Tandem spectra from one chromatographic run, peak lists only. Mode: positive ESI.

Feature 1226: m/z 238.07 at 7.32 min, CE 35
180.01 -- 3
202.05 -- 26
203.10 -- 9
220.09 -- 100
221.05 -- 28

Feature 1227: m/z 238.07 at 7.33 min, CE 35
181.17 -- 2
203.15 -- 23
221.05 -- 100
222.11 -- 4

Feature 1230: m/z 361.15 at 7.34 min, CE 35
180.08 -- 3
181.05 -- 4
188.33 -- 2
198.22 -- 4
199.14 -- 5
244.29 -- 2
245.21 -- 3
246.21 -- 6
260.00 -- 4
270.44 -- 6
271.18 -- 8
274.27 -- 2
277.65 -- 6
279.96 -- 3
289.92 -- 12
295.29 -- 4
296.46 -- 4
297.30 -- 4
300.27 -- 2
301.21 -- 9
302.30 -- 11
307.28 -- 4
308.06 -- 13
315.13 -- 10
317.23 -- 2
324.41 -- 7
325.30 -- 30
325.94 -- 86
343.07 -- 52
343.85 -- 100

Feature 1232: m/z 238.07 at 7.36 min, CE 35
120.08 -- 2
180.12 -- 3
202.05 -- 26
203.08 -- 7
220.02 -- 100
221.08 -- 32

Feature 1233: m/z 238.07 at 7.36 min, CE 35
181.12 -- 2
203.06 -- 23
221.08 -- 100
221.99 -- 3

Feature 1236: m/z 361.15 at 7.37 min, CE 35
181.07 -- 3
198.12 -- 2
199.12 -- 5
246.20 -- 3
260.03 -- 4
270.31 -- 2
271.22 -- 5
277.89 -- 3
279.51 -- 3
290.02 -- 8
295.30 -- 2
296.41 -- 4
297.29 -- 2
300.24 -- 2
301.25 -- 5
302.23 -- 4
308.04 -- 8
315.21 -- 5
317.18 -- 2
324.19 -- 4
325.03 -- 9
325.88 -- 79
342.41 -- 8
343.66 -- 100
351.82 -- 2

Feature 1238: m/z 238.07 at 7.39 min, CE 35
120.03 -- 2
180.06 -- 3
202.06 -- 26
203.07 -- 8
220.07 -- 100
221.07 -- 31

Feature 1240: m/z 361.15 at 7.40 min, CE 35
181.14 -- 3
198.12 -- 2
199.10 -- 4
245.25 -- 3
246.16 -- 3
260.05 -- 2
270.24 -- 3
271.23 -- 4
277.93 -- 2
289.89 -- 11
295.49 -- 4
296.40 -- 6
297.46 -- 4
301.19 -- 3
302.17 -- 5
307.39 -- 3
308.03 -- 6
315.18 -- 5
325.06 -- 12
325.85 -- 69
342.43 -- 8
343.75 -- 100

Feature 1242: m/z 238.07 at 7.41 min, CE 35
203.07 -- 23
221.08 -- 100
222.12 -- 5

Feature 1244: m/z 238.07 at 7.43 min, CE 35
120.05 -- 3
180.12 -- 3
202.05 -- 26
203.15 -- 9
220.06 -- 100
221.07 -- 31

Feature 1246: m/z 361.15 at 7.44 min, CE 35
180.05 -- 3
181.11 -- 3
198.10 -- 3
199.09 -- 3
259.59 -- 3
270.20 -- 2
271.04 -- 3
277.98 -- 2
289.90 -- 10
295.36 -- 3
296.34 -- 5
297.30 -- 3
301.20 -- 4
302.34 -- 2
307.38 -- 3
308.06 -- 6
315.22 -- 2
324.41 -- 4
325.14 -- 13
325.90 -- 76
342.47 -- 7
343.76 -- 100

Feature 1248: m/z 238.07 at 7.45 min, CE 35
181.08 -- 2
203.08 -- 23
221.04 -- 100
222.05 -- 8

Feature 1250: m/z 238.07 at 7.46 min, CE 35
119.95 -- 3
180.07 -- 3
202.11 -- 26
203.08 -- 8
220.07 -- 100
221.08 -- 33
222.04 -- 3

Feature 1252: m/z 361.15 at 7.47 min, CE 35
180.08 -- 4
181.10 -- 4
188.95 -- 2
198.33 -- 4
199.15 -- 5
212.50 -- 2
246.20 -- 2
259.95 -- 2
270.52 -- 3
271.15 -- 5
277.84 -- 5
289.20 -- 3
290.00 -- 12
296.34 -- 3
297.21 -- 4
300.52 -- 2
301.31 -- 3
302.37 -- 4
307.89 -- 12
315.41 -- 2
324.57 -- 8
325.18 -- 15
325.93 -- 100
342.49 -- 12
343.23 -- 36
343.99 -- 100

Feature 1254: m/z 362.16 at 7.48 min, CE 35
148.10 -- 4
163.97 -- 2
181.10 -- 6
186.99 -- 3
199.20 -- 4
200.17 -- 3
215.18 -- 4
216.07 -- 4
233.06 -- 42
255.80 -- 2
260.70 -- 2
263.41 -- 3
271.10 -- 3
271.98 -- 5
273.23 -- 3
278.31 -- 4
279.06 -- 3
281.38 -- 3
290.84 -- 13
295.53 -- 3
297.24 -- 3
298.41 -- 3
299.15 -- 3
300.81 -- 3
302.38 -- 6
303.24 -- 3
308.39 -- 6
309.04 -- 13
316.14 -- 10
325.34 -- 5
326.03 -- 11
326.78 -- 100
331.96 -- 3
344.20 -- 72
344.97 -- 82
353.04 -- 2

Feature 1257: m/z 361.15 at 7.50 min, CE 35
179.93 -- 4
181.11 -- 3
198.21 -- 3
199.14 -- 4
259.90 -- 2
271.05 -- 5
277.89 -- 3
289.34 -- 3
290.03 -- 9
295.18 -- 3
296.33 -- 3
301.05 -- 3
302.22 -- 3
307.84 -- 12
315.15 -- 3
325.31 -- 31
325.99 -- 66
342.76 -- 17
343.72 -- 100

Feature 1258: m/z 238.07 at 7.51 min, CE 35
120.01 -- 2
180.11 -- 3
202.08 -- 22
220.08 -- 100
221.02 -- 8

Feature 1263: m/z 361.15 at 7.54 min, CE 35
181.15 -- 3
199.21 -- 3
259.86 -- 2
277.82 -- 4
289.12 -- 2
290.09 -- 8
296.31 -- 2
297.35 -- 2
301.20 -- 2
307.83 -- 9
315.15 -- 3
324.21 -- 2
325.03 -- 7
325.82 -- 77
342.59 -- 4
343.67 -- 100

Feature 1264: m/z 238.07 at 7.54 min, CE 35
120.07 -- 2
180.11 -- 2
202.06 -- 23
220.05 -- 100
221.02 -- 10

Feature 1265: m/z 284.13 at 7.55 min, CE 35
87.00 -- 19
105.10 -- 100
238.17 -- 2
239.25 -- 2
248.99 -- 5
265.39 -- 5
266.64 -- 66

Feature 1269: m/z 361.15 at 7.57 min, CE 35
180.09 -- 2
181.08 -- 3
198.14 -- 2
199.15 -- 4
259.67 -- 2
271.13 -- 2
277.70 -- 3
289.43 -- 3
290.08 -- 8
307.74 -- 13
324.28 -- 3
325.69 -- 90
342.66 -- 11
343.74 -- 100

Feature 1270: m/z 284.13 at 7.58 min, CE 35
87.16 -- 21
104.96 -- 100
248.99 -- 5
265.44 -- 4
266.67 -- 68

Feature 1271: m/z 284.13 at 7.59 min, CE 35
87.03 -- 15
88.00 -- 13
105.04 -- 88
106.00 -- 50
239.04 -- 4
243.27 -- 3
249.34 -- 3
250.14 -- 4
254.16 -- 2
265.89 -- 3
266.71 -- 6
267.57 -- 100

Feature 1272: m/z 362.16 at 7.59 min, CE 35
148.15 -- 4
233.08 -- 19
260.84 -- 2
277.81 -- 3
278.77 -- 4
290.16 -- 4
291.07 -- 10
302.29 -- 2
308.29 -- 2
308.94 -- 8
315.99 -- 10
325.67 -- 8
326.81 -- 92
343.39 -- 5
344.66 -- 100

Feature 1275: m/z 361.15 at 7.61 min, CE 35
180.06 -- 4
181.05 -- 4
198.14 -- 4
199.16 -- 4
259.78 -- 3
277.67 -- 5
289.97 -- 15
307.09 -- 3
307.88 -- 11
315.02 -- 3
325.26 -- 32
325.95 -- 100
342.52 -- 9
343.21 -- 25
343.85 -- 96

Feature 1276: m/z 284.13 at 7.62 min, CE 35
87.08 -- 20
104.99 -- 100
248.97 -- 4
265.52 -- 6
266.60 -- 65

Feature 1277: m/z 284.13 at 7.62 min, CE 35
87.00 -- 19
88.16 -- 14
104.97 -- 91
106.07 -- 64
197.19 -- 3
243.21 -- 2
249.10 -- 3
249.94 -- 4
266.61 -- 15
267.55 -- 100

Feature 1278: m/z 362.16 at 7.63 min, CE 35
181.12 -- 4
199.14 -- 3
233.02 -- 18
245.93 -- 2
277.80 -- 3
278.84 -- 5
289.99 -- 2
290.86 -- 11
308.36 -- 7
309.03 -- 8
316.17 -- 6
325.78 -- 9
326.82 -- 100
331.99 -- 4
344.16 -- 49
344.93 -- 77

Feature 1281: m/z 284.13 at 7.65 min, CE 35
87.13 -- 18
104.99 -- 100
239.22 -- 2
249.04 -- 3
265.89 -- 22
266.73 -- 48

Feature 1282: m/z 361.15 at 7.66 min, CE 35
163.02 -- 2
180.08 -- 5
181.12 -- 4
198.14 -- 3
199.16 -- 3
259.88 -- 3
277.79 -- 6
290.01 -- 13
296.31 -- 2
307.20 -- 4
307.97 -- 10
325.09 -- 30
326.01 -- 100
342.21 -- 3
343.20 -- 37
343.87 -- 95

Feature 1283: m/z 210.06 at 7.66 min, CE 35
126.14 -- 4
174.89 -- 8
192.35 -- 12
192.97 -- 100

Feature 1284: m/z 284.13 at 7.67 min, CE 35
87.03 -- 21
88.02 -- 16
105.01 -- 100
106.00 -- 59
196.00 -- 3
197.24 -- 2
239.09 -- 2
249.31 -- 3
250.17 -- 3
254.41 -- 3
266.80 -- 24
267.68 -- 94

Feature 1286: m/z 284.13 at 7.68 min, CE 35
87.03 -- 21
104.98 -- 100
106.06 -- 3
265.39 -- 9
266.77 -- 55

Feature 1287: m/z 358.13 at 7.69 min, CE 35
163.04 -- 4
168.12 -- 3
180.07 -- 6
197.53 -- 2
198.19 -- 5
276.68 -- 6
288.81 -- 11
295.23 -- 2
296.28 -- 2
306.36 -- 5
307.00 -- 8
322.88 -- 3
324.23 -- 32
324.86 -- 84
341.88 -- 15
342.75 -- 100

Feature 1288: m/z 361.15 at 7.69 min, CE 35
180.15 -- 2
181.07 -- 2
198.10 -- 3
199.14 -- 3
259.49 -- 2
277.95 -- 3
289.55 -- 2
290.15 -- 9
307.36 -- 5
308.03 -- 6
324.94 -- 12
325.78 -- 76
342.51 -- 8
343.79 -- 100

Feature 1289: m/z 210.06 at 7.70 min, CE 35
126.12 -- 3
175.02 -- 6
192.90 -- 100

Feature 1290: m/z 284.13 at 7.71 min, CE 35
87.07 -- 22
88.13 -- 12
104.98 -- 100
106.08 -- 70
123.14 -- 3
239.04 -- 2
241.10 -- 2
243.26 -- 3
249.42 -- 2
250.13 -- 3
253.93 -- 2
266.15 -- 7
267.21 -- 69
267.91 -- 58

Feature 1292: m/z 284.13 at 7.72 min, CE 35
87.01 -- 21
104.96 -- 100
106.06 -- 4
265.17 -- 7
265.99 -- 11
266.79 -- 47
267.91 -- 3

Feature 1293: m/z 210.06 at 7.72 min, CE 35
126.13 -- 3
174.91 -- 7
192.88 -- 100

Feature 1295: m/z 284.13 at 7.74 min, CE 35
87.02 -- 19
88.03 -- 12
105.01 -- 92
106.03 -- 65
239.05 -- 3
243.17 -- 3
249.12 -- 3
250.13 -- 2
254.21 -- 2
266.55 -- 15
267.69 -- 100

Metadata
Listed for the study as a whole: Physcomitrium patens, blank sample
Mass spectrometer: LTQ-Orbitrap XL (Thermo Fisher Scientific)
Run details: tissue: gametophore; organism: Physcomitrium patens; strain: Gransden; treatment: 14C treatment
Dataset: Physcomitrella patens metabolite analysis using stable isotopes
